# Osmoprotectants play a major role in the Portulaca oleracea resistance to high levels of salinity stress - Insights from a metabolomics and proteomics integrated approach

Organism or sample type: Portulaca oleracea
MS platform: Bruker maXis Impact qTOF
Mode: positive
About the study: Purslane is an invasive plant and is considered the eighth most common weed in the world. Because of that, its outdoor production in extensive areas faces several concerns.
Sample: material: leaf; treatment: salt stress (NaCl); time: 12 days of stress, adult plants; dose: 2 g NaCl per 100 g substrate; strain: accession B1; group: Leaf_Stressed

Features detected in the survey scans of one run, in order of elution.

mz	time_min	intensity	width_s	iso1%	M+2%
117.0	14.50	1.8e3	36	-	-
369.4	14.51	1.3e3	5	-	-
443.2	14.51	2.5e3	3	-	-
225.1	14.52	1.3e3	4	-	-
327.1	14.52	2.6e3	3	-	-
453.2	14.52	1.8e3	17	-	-
112.0	14.53	1.8e3	32	-	-
141.1	14.54	1.6e3	6	-	-
183.0	14.55	2.0e3	2	-	-
110.5	14.56	1.8e3	5	-	-
286.9	14.56	1.4e3	5	-	-
479.2	14.58	1.9e3	12	-	-
215.9	14.58	1.6e3	16	-	-
122.0	14.58	1.3e3	2	-	-
185.0	14.59	2.3e3	33	-	-
139.0	14.59	1.7e3	14	-	-
97.5	14.59	1.5e3	8	-	-
162.0	14.59	2.6e3	49	-	-
296.3	14.60	2.2e3	23	-	-
88.5	14.60	1.5e3	3	-	-
279.2	14.61	1.2e3	3	-	-
149.0	14.62	2.1e3	5	-	-
100.0	14.63	1.7e3	14	-	-
146.0	14.63	1.5e3	2	-	-
122.0	14.64	1.2e3	2	-	-
86.5	14.64	1.1e3	4	-	-
235.9	14.64	1.4e3	2	-	-
117.5	14.64	1.3e3	3	-	-
134.0	14.65	1.5e3	13	-	-
101.1	14.65	2.0e3	17	-	-
121.1	14.71	2.0e3	3	-	-
323.1	14.72	1.7e3	5	-	-
262.9	14.72	1.3e3	2	-	-
235.2	14.73	2.1e3	4	-	-
284.3	14.74	2.4e3	12	-	-
122.0	14.74	1.5e3	4	-	-
146.0	14.74	1.2e3	3	-	-
183.0	14.76	2.0e3	11	-	-
109.0	14.76	1.5e3	9	-	-
477.8	14.76	1.2e3	4	-	-
